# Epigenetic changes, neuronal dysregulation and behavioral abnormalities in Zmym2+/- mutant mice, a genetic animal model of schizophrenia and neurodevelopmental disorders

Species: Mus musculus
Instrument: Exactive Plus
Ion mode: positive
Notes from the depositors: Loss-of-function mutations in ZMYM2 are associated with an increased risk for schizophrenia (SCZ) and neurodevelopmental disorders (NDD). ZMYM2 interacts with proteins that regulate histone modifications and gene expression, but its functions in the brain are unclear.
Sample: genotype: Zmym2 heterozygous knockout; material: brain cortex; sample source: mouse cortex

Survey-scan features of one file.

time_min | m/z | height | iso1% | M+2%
8.65 | 782.568 | 6.2e8 | 49 | 13
8.65 | 740.522 | 3.4e7 | 45 | 12
8.65 | 804.550 | 3.0e7 | 47 | -
8.65 | 546.524 | 7.0e6 | 44 | 9
8.65 | 793.558 | 2.4e6 | 73 | -
8.65 | 783.496 | 1.8e6 | 29 | -
8.65 | 692.557 | 1.7e6 | - | -
8.65 | 805.052 | 1.7e6 | - | -
8.65 | 820.523 | 1.5e6 | 43 | 27
8.66 | 564.534 | 2.3e7 | 38 | 9
8.66 | 762.503 | 2.9e6 | 52 | -
8.66 | 872.539 | 8.8e5 | 75 | -
8.67 | 586.516 | 6.3e6 | 37 | 9
8.68 | 889.528 | 1.9e6 | 55 | 18
8.68 | 773.530 | 8.2e5 | - | -
8.70 | 772.527 | 1.7e6 | - | -
8.70 | 746.569 | 1.8e7 | 45 | 12
8.70 | 766.560 | 2.4e6 | 44 | -
8.70 | 577.518 | 2.1e6 | 46 | 10
8.71 | 537.535 | 3.6e6 | 43 | 8
8.72 | 832.584 | 8.8e7 | 52 | 16
8.72 | 854.566 | 6.5e6 | 58 | 16
8.73 | 790.537 | 3.3e7 | 53 | 15
8.73 | 750.585 | 1.3e7 | 49 | 12
8.73 | 728.603 | 9.3e6 | 46 | 10
8.73 | 762.528 | 4.3e6 | 46 | -
8.73 | 812.518 | 3.7e6 | 49 | 15
8.73 | 710.592 | 1.1e6 | 44 | -
8.73 | 939.544 | 7.9e5 | 57 | -
8.73 | 882.600 | 1.7e6 | 53 | 22
8.74 | 840.553 | 5.7e6 | 53 | 16
8.75 | 830.566 | 3.2e6 | 50 | -
8.75 | 748.526 | 1.3e6 | 66 | -
8.75 | 841.527 | 9.3e5 | 59 | -
8.76 | 756.549 | 2.8e7 | 45 | -
8.76 | 742.534 | 2.4e6 | 42 | -
8.76 | 757.053 | 2.1e6 | - | -
8.76 | 824.538 | 1.0e6 | 55 | -
8.76 | 788.518 | 8.0e5 | - | -
8.76 | 785.587 | 1.5e7 | 30 | -
8.76 | 746.058 | 3.9e6 | 21 | -
8.76 | 718.573 | 1.9e6 | 47 | -
8.77 | 808.584 | 8.7e7 | 53 | 14
8.77 | 745.557 | 4.3e6 | - | -
8.77 | 735.627 | 2.3e6 | - | -
8.78 | 766.536 | 1.8e7 | 45 | -
8.78 | 386.761 | 1.2e6 | 38 | -
8.78 | 692.522 | 8.2e5 | - | -
8.78 | 769.545 | 7.6e5 | - | -
8.78 | 787.594 | 9.7e5 | - | -
8.79 | 734.569 | 1.5e9 | 45 | 11
8.79 | 753.537 | 1.4e6 | 93 | -
8.79 | 768.546 | 2.3e6 | - | -
8.80 | 792.621 | 1.6e6 | - | -
8.81 | 779.541 | 8.4e5 | - | -
8.82 | 836.542 | 6.5e7 | 50 | 15
8.82 | 858.599 | 2.9e6 | 52 | -
8.82 | 820.582 | 2.8e6 | 51 | 22
8.82 | 816.553 | 1.4e6 | 58 | -
8.82 | 793.626 | 1.1e6 | - | -
8.82 | 744.078 | 9.1e5 | - | -
8.83 | 858.525 | 3.8e6 | 48 | -
8.83 | 778.535 | 1.6e6 | - | -
8.83 | 904.590 | 9.8e6 | 61 | 15
8.83 | 788.542 | 4.0e6 | 46 | -
8.84 | 651.532 | 9.0e5 | - | -
8.84 | 627.535 | 5.0e6 | 53 | 13
8.84 | 887.564 | 3.3e6 | 50 | 19
8.84 | 909.546 | 1.0e6 | 78 | -
8.84 | 754.591 | 1.8e6 | 26 | -
8.85 | 731.606 | 4.1e8 | 45 | 11
8.85 | 772.582 | 2.6e6 | 43 | -
8.86 | 753.587 | 3.9e6 | - | -
8.86 | 790.574 | 3.0e6 | 53 | -
8.87 | 748.527 | 8.9e7 | 48 | -
8.87 | 770.508 | 3.2e6 | 62 | -
8.87 | 419.315 | 1.7e6 | 31 | -
8.87 | 798.590 | 8.3e5 | - | -
8.87 | 792.588 | 3.7e6 | - | -
8.88 | 796.583 | 6.0e6 | 49 | -
8.88 | 750.535 | 1.3e7 | 30 | 7
8.88 | 834.599 | 6.5e6 | 48 | 14
8.88 | 793.591 | 1.9e6 | 28 | -
8.88 | 754.536 | 9.7e5 | 52 | -
8.89 | 819.639 | 9.4e5 | - | -
8.91 | 812.541 | 3.3e6 | 53 | -
8.92 | 818.636 | 1.6e6 | - | -
8.92 | 765.599 | 7.9e5 | - | -
8.92 | 761.515 | 3.9e6 | 24 | -
8.92 | 220.169 | 8.1e5 | - | -
8.92 | 399.769 | 7.6e5 | 74 | -
8.93 | 700.528 | 1.1e6 | 42 | -
8.94 | 760.584 | 1.4e9 | 46 | 12
8.94 | 724.527 | 2.5e7 | 44 | 14
8.94 | 718.537 | 1.4e7 | 44 | 13
8.94 | 783.065 | 1.1e6 | - | -
8.94 | 773.078 | 9.3e5 | - | -
8.94 | 771.573 | 2.9e6 | 114 | -
8.94 | 766.572 | 1.6e6 | 53 | -
8.95 | 780.057 | 9.8e5 | - | -
8.96 | 746.511 | 1.1e6 | - | -
8.97 | 768.588 | 4.0e6 | 48 | 14
8.98 | 566.550 | 4.4e7 | 39 | 7
8.98 | 810.599 | 3.6e7 | 50 | 15
8.98 | 548.540 | 1.4e7 | 42 | 11
8.98 | 768.552 | 6.3e6 | 54 | 18
8.98 | 798.540 | 1.4e6 | 45 | 20
8.99 | 782.565 | 2.1e7 | 51 | -
8.99 | 832.583 | 1.6e6 | 46 | -
8.99 | 744.588 | 8.2e5 | - | -
8.99 | 867.544 | 8.1e5 | 60 | -
8.99 | 774.541 | 3.3e7 | 50 | 17
8.99 | 588.532 | 4.7e6 | 39 | 8
8.99 | 796.523 | 2.4e6 | 63 | -
8.99 | 775.609 | 1.1e6 | 33 | -
8.99 | 858.524 | 8.6e5 | - | -
9.00 | 779.561 | 1.3e6 | 53 | -
9.01 | 818.604 | 1.1e6 | 45 | -
9.01 | 757.621 | 1.2e6 | - | -
9.02 | 748.584 | 2.1e7 | 45 | 11
9.02 | 733.621 | 7.6e6 | 45 | 11
9.02 | 610.184 | 1.1e6 | 53 | -
9.03 | 856.581 | 3.2e6 | - | -
9.04 | 651.533 | 1.0e6 | 41 | -
9.04 | 834.600 | 2.5e8 | 53 | 15
9.04 | 792.553 | 2.3e8 | 51 | 13
9.04 | 814.534 | 8.1e6 | 51 | 14
9.04 | 772.629 | 2.9e6 | 54 | 13
9.04 | 857.585 | 1.6e6 | - | -
9.06 | 750.543 | 1.5e7 | 51 | 15
9.06 | 786.600 | 2.3e8 | 49 | 13
9.06 | 745.620 | 1.1e6 | - | -
9.07 | 658.540 | 1.6e6 | 59 | 18
9.07 | 744.553 | 1.9e7 | 47 | 13
9.07 | 808.582 | 4.4e6 | 59 | -
9.07 | 794.604 | 3.0e6 | 45 | 14
9.07 | 766.536 | 1.0e6 | 36 | -
9.09 | 720.589 | 3.1e7 | 45 | 11
9.09 | 718.574 | 1.4e7 | 48 | -
9.09 | 726.542 | 2.7e6 | 42 | 14
9.09 | 763.548 | 8.4e5 | - | -
9.10 | 762.544 | 1.4e6 | - | -
9.11 | 810.600 | 4.7e8 | 50 | 14
9.11 | 768.553 | 1.5e8 | 47 | 13
9.11 | 676.527 | 1.5e6 | 36 | -
9.11 | 627.534 | 1.0e6 | 50 | -
9.13 | 832.581 | 8.5e6 | - | -
9.13 | 790.534 | 7.1e6 | 51 | -
9.13 | 860.615 | 5.6e6 | 55 | -
9.14 | 634.540 | 5.5e6 | 51 | 11
9.15 | 833.585 | 4.8e6 | - | -
9.15 | 592.566 | 9.1e5 | 49 | -
9.15 | 862.622 | 8.0e5 | - | -
9.15 | 774.600 | 2.6e7 | 47 | 13
9.15 | 838.559 | 2.4e6 | 59 | -
9.16 | 796.582 | 1.8e6 | - | -
9.16 | 639.495 | 1.2e6 | 36 | 13
9.16 | 738.542 | 1.0e6 | 35 | -
9.16 | 363.253 | 7.9e5 | - | -
9.16 | 856.582 | 7.7e5 | 61 | -
9.16 | 917.559 | 7.5e5 | 49 | -
9.17 | 797.586 | 7.9e5 | - | -
9.17 | 734.614 | 9.0e5 | 60 | 12
9.18 | 565.566 | 7.6e6 | 40 | 8
9.18 | 756.634 | 1.4e6 | 49 | 11
9.18 | 739.572 | 1.0e6 | 54 | 15
9.18 | 886.631 | 8.5e5 | 55 | 23
9.18 | 778.616 | 2.3e6 | 43 | -
9.18 | 838.621 | 2.0e6 | 25 | -
9.18 | 820.624 | 1.7e6 | 66 | 16
9.18 | 858.596 | 1.0e6 | 62 | -
9.20 | 837.618 | 7.3e6 | - | -
9.20 | 768.586 | 3.2e6 | 49 | 8
9.20 | 562.519 | 2.3e6 | 39 | -
9.20 | 553.459 | 9.5e5 | 31 | -
9.21 | 746.606 | 6.7e7 | 46 | 11
9.21 | 798.644 | 1.1e6 | - | -
9.21 | 548.503 | 1.9e7 | 38 | 8
9.21 | 790.559 | 1.1e7 | 53 | -
9.21 | 812.543 | 1.6e6 | 57 | -
9.21 | 744.589 | 5.4e6 | 42 | -
9.21 | 724.525 | 2.2e6 | 46 | -
9.21 | 475.414 | 1.5e6 | 42 | -
9.22 | 702.543 | 2.6e7 | 46 | 14
9.23 | 785.083 | 1.2e6 | 32 | -
9.23 | 820.656 | 7.7e5 | 60 | -
9.24 | 762.600 | 5.6e8 | 47 | 12
9.24 | 784.581 | 1.8e7 | 49 | -
9.24 | 773.589 | 2.3e6 | 98 | -
9.24 | 814.622 | 2.8e6 | 23 | -
9.24 | 720.553 | 2.2e6 | 49 | -
9.24 | 771.571 | 2.0e6 | 27 | -
9.25 | 763.661 | 1.1e6 | - | -
9.25 | 842.579 | 7.8e5 | - | -
9.26 | 752.559 | 2.8e7 | 50 | 16
9.26 | 840.574 | 6.0e6 | 49 | -
9.26 | 774.541 | 2.6e6 | 49 | -
9.26 | 685.435 | 1.5e6 | 36 | 18
9.26 | 782.650 | 1.4e6 | 42 | -
9.26 | 869.560 | 1.0e6 | 68 | -
9.27 | 694.495 | 3.7e6 | 50 | 12
9.27 | 660.555 | 2.8e6 | 47 | 11
9.27 | 796.621 | 1.2e6 | 64 | -
9.27 | 663.453 | 2.4e7 | 46 | 12
9.27 | 680.480 | 1.2e7 | 44 | 12
9.27 | 721.506 | 1.2e6 | 57 | -
9.27 | 804.630 | 1.1e6 | 46 | -
9.28 | 781.618 | 1.5e6 | 38 | -
9.29 | 794.568 | 5.6e6 | 46 | 15
9.29 | 759.637 | 3.5e7 | 49 | 13
9.29 | 781.579 | 1.5e6 | 57 | 21
9.29 | 818.605 | 1.4e6 | 55 | -
9.29 | 551.502 | 9.7e5 | 35 | -
9.29 | 313.273 | 9.6e5 | - | -
9.30 | 799.543 | 5.0e6 | 35 | -
9.31 | 586.540 | 4.0e6 | 41 | 8
9.31 | 798.539 | 9.9e6 | - | -
9.32 | 776.558 | 1.2e8 | 52 | 16
9.32 | 838.630 | 7.4e6 | - | -
9.32 | 862.631 | 2.3e6 | 48 | 14
9.32 | 840.636 | 1.4e6 | 20 | -
9.32 | 820.620 | 1.7e6 | 53 | -
9.33 | 770.605 | 1.1e6 | 47 | -
9.34 | 728.558 | 1.9e7 | 45 | 12
9.34 | 772.621 | 2.3e6 | 50 | -
9.34 | 780.583 | 1.7e6 | - | -
9.34 | 750.540 | 1.6e6 | 48 | -
9.36 | 779.574 | 5.4e6 | - | -
9.36 | 799.605 | 1.9e6 | 101 | -
9.36 | 826.572 | 8.3e5 | 57 | -
9.36 | 788.616 | 6.0e8 | 49 | 13
9.36 | 746.569 | 1.6e7 | 46 | 11
9.36 | 794.605 | 7.8e5 | 47 | -
9.37 | 811.100 | 9.0e5 | - | -
9.37 | 846.667 | 8.0e5 | 68 | -
9.39 | 752.558 | 4.1e7 | 48 | -
9.39 | 774.540 | 3.8e6 | 42 | -
9.40 | 754.566 | 5.7e6 | - | -
9.41 | 796.584 | 2.6e7 | 52 | 14
9.41 | 838.631 | 2.6e7 | 53 | 15
9.41 | 818.566 | 2.6e6 | 50 | 16
9.41 | 808.664 | 1.2e6 | 52 | 19
9.42 | 860.613 | 1.6e6 | 42 | -
9.42 | 594.582 | 4.4e6 | 45 | -
9.42 | 576.571 | 1.5e6 | 39 | -
9.42 | 616.564 | 1.3e6 | 51 | 11
9.42 | 895.575 | 1.1e6 | 52 | -
9.42 | 830.647 | 8.5e5 | 54 | -
9.43 | 612.556 | 8.0e6 | 42 | 10
9.44 | 617.511 | 3.1e6 | 43 | 10
9.45 | 772.585 | 2.6e6 | 46 | -
9.45 | 776.614 | 2.2e6 | 45 | 9
9.45 | 626.572 | 1.6e6 | 40 | 12
9.45 | 761.653 | 9.1e5 | 47 | -
9.45 | 807.596 | 8.8e5 | - | -
9.45 | 836.613 | 2.5e6 | 51 | -
9.46 | 814.631 | 2.9e7 | 51 | 13
9.46 | 805.678 | 1.9e6 | 51 | 18
9.46 | 785.653 | 1.3e6 | - | -
9.47 | 822.642 | 3.0e7 | - | -
9.47 | 782.650 | 6.7e6 | 51 | 16
9.47 | 864.648 | 1.1e6 | 56 | 17
9.47 | 862.631 | 7.5e5 | 60 | -
9.48 | 800.660 | 2.6e7 | 52 | 15
9.49 | 823.645 | 1.6e7 | 28 | 7
9.49 | 811.667 | 3.1e6 | 55 | 14
9.49 | 831.699 | 1.2e6 | 51 | -
9.49 | 620.597 | 8.9e5 | 44 | 9
9.50 | 562.519 | 8.7e5 | 47 | -
9.51 | 686.571 | 2.6e6 | 47 | 11
9.51 | 691.527 | 1.3e6 | 48 | 12
9.51 | 755.577 | 1.6e6 | 29 | -
9.53 | 746.605 | 3.6e6 | 47 | -
9.53 | 748.621 | 2.0e7 | 44 | 12
9.53 | 848.658 | 1.9e7 | 54 | 16
9.53 | 826.676 | 1.1e7 | 53 | 16
9.53 | 704.558 | 3.5e6 | 50 | 20
9.53 | 808.665 | 2.9e6 | 53 | -
9.53 | 770.603 | 1.4e6 | 46 | -
9.54 | 803.635 | 9.1e5 | 28 | -
9.54 | 810.680 | 1.5e6 | - | -
9.55 | 778.574 | 2.8e6 | 48 | -
9.55 | 890.637 | 2.5e6 | 55 | 18
9.55 | 652.587 | 7.6e5 | 37 | 12
9.55 | 643.527 | 1.3e6 | 40 | -
9.56 | 638.571 | 2.4e6 | 44 | 12
9.56 | 628.551 | 1.0e6 | - | -
9.57 | 802.631 | 1.8e6 | - | -
9.57 | 341.305 | 1.3e6 | 26 | -
9.57 | 822.601 | 1.2e6 | 49 | 23
9.58 | 662.572 | 4.1e7 | 47 | 11
9.58 | 667.527 | 2.4e7 | 46 | 12
9.58 | 676.587 | 1.0e7 | 47 | 11
9.58 | 683.500 | 2.7e6 | 52 | 16
9.58 | 804.589 | 1.6e6 | 51 | 16
9.58 | 864.648 | 1.5e6 | - | -
9.58 | 645.545 | 1.1e6 | 44 | 10
9.58 | 840.646 | 1.4e6 | 55 | 15
9.59 | 767.601 | 1.2e6 | 42 | 12
9.59 | 865.651 | 8.5e5 | - | -
9.60 | 684.202 | 7.7e5 | 62 | 49
9.61 | 784.665 | 7.2e6 | 51 | 17
9.62 | 806.647 | 1.3e7 | 51 | -
9.62 | 802.676 | 5.6e6 | 54 | 17
9.62 | 766.654 | 8.6e5 | 45 | 15
9.62 | 824.657 | 8.8e6 | 50 | -
9.62 | 593.598 | 4.6e6 | 42 | 9
9.62 | 646.613 | 1.4e6 | 45 | -
9.64 | 730.574 | 2.1e7 | 44 | 12
9.64 | 772.621 | 2.6e6 | 47 | -
9.65 | 752.556 | 2.8e6 | 50 | -
9.65 | 812.613 | 1.2e6 | 48 | -
9.65 | 790.631 | 1.8e7 | 47 | 12
9.65 | 774.636 | 4.9e6 | 48 | 11
9.65 | 803.575 | 1.7e6 | - | -
9.65 | 835.672 | 1.1e6 | - | -
9.66 | 832.663 | 3.1e7 | 54 | 16
9.66 | 810.681 | 2.8e7 | 55 | 16
9.66 | 792.671 | 2.9e6 | 55 | 18
9.66 | 679.430 | 1.2e6 | 51 | 13
9.66 | 841.722 | 9.5e5 | 56 | 22
9.66 | 780.590 | 2.3e7 | 50 | -
9.66 | 848.633 | 1.3e6 | 51 | 20
9.68 | 782.600 | 4.5e6 | 33 | 9
9.68 | 802.571 | 3.1e6 | - | -
9.68 | 814.675 | 5.9e6 | 52 | 15
9.68 | 796.665 | 1.5e6 | 52 | -
9.69 | 836.657 | 8.7e6 | 52 | 14
9.70 | 579.534 | 9.0e5 | 44 | -
9.71 | 866.662 | 3.8e6 | 56 | 18
9.71 | 804.589 | 2.0e6 | - | -
9.71 | 824.616 | 1.7e6 | 47 | 13
9.72 | 756.590 | 6.8e6 | 44 | 16
9.72 | 809.611 | 1.1e6 | - | -
9.72 | 778.572 | 1.1e6 | 52 | -
9.72 | 805.593 | 1.1e6 | - | -
9.72 | 664.587 | 9.3e5 | 47 | 12
9.73 | 816.648 | 2.1e7 | 52 | -
9.74 | 614.572 | 2.9e6 | 43 | 11
9.74 | 774.601 | 2.3e6 | 49 | 15
9.74 | 628.587 | 1.1e6 | 41 | 12
9.74 | 787.668 | 8.4e6 | 52 | 14
9.74 | 818.653 | 3.1e6 | - | -
9.74 | 619.527 | 2.5e6 | 41 | -
9.74 | 838.629 | 2.3e6 | 49 | -
9.74 | 786.681 | 1.4e6 | - | -
9.75 | 808.663 | 3.8e6 | 44 | -
9.78 | 813.684 | 1.7e7 | 53 | 15
9.78 | 835.666 | 2.9e6 | - | -
9.82 | 806.606 | 1.7e6 | 52 | 19
9.82 | 820.663 | 4.5e6 | 50 | 15
9.82 | 798.682 | 1.6e6 | 52 | 13
9.82 | 838.673 | 1.3e6 | 47 | 16
9.84 | 622.613 | 1.3e6 | - | -
9.85 | 842.663 | 5.4e6 | 54 | 16
9.85 | 644.595 | 1.0e6 | 43 | 10
9.85 | 645.543 | 4.0e6 | 45 | 11
9.85 | 846.679 | 1.1e6 | 54 | 14
9.86 | 640.587 | 4.4e6 | 45 | 11
9.86 | 654.603 | 1.7e6 | 42 | 11
9.88 | 850.674 | 3.5e7 | 54 | 17
9.88 | 828.692 | 2.6e7 | 54 | 15
9.88 | 810.681 | 6.7e6 | 55 | 16
9.88 | 866.649 | 1.7e6 | 56 | 21
9.88 | 833.710 | 1.3e6 | 60 | 14
9.88 | 789.684 | 8.0e5 | 46 | 15
9.88 | 859.733 | 1.4e6 | 54 | 17
9.90 | 648.629 | 7.2e6 | 45 | 11
9.90 | 630.618 | 1.6e6 | 48 | -
9.90 | 671.615 | 1.2e6 | - | -
9.91 | 670.611 | 2.6e6 | - | -
9.93 | 732.590 | 1.3e6 | 44 | 17
9.93 | 776.652 | 1.2e6 | 49 | -
9.93 | 656.582 | 9.2e5 | - | -
9.93 | 876.689 | 7.8e5 | 67 | 25
9.95 | 801.684 | 9.9e5 | 53 | 15
9.97 | 808.621 | 2.1e6 | 49 | -
9.98 | 892.651 | 1.4e6 | 47 | 16
9.98 | 795.632 | 9.2e5 | 48 | 13
10.00 | 830.663 | 8.7e5 | 49 | -
10.00 | 758.606 | 7.5e6 | - | -
10.02 | 834.679 | 2.6e7 | 54 | 15
10.02 | 812.697 | 1.6e7 | 55 | 17
10.02 | 759.609 | 3.5e6 | 35 | 12
10.02 | 794.686 | 1.8e6 | 50 | 17
10.02 | 853.692 | 1.4e6 | - | -
10.02 | 780.588 | 1.3e6 | - | -
10.02 | 802.666 | 8.2e5 | - | -
10.03 | 830.707 | 2.0e6 | 56 | 16
10.03 | 850.652 | 9.1e5 | 58 | 23
10.05 | 818.663 | 2.2e6 | 49 | 15
10.06 | 647.459 | 8.0e6 | 47 | 12
10.06 | 860.695 | 7.9e5 | 55 | 19
10.08 | 864.690 | 1.7e6 | - | -
10.08 | 842.708 | 7.5e5 | 53 | -
10.09 | 784.622 | 2.0e6 | 47 | 16
10.09 | 865.693 | 9.5e5 | - | -
10.12 | 647.559 | 1.2e6 | 46 | 11
10.14 | 836.695 | 4.0e6 | 50 | 14
10.14 | 816.704 | 2.3e6 | - | -
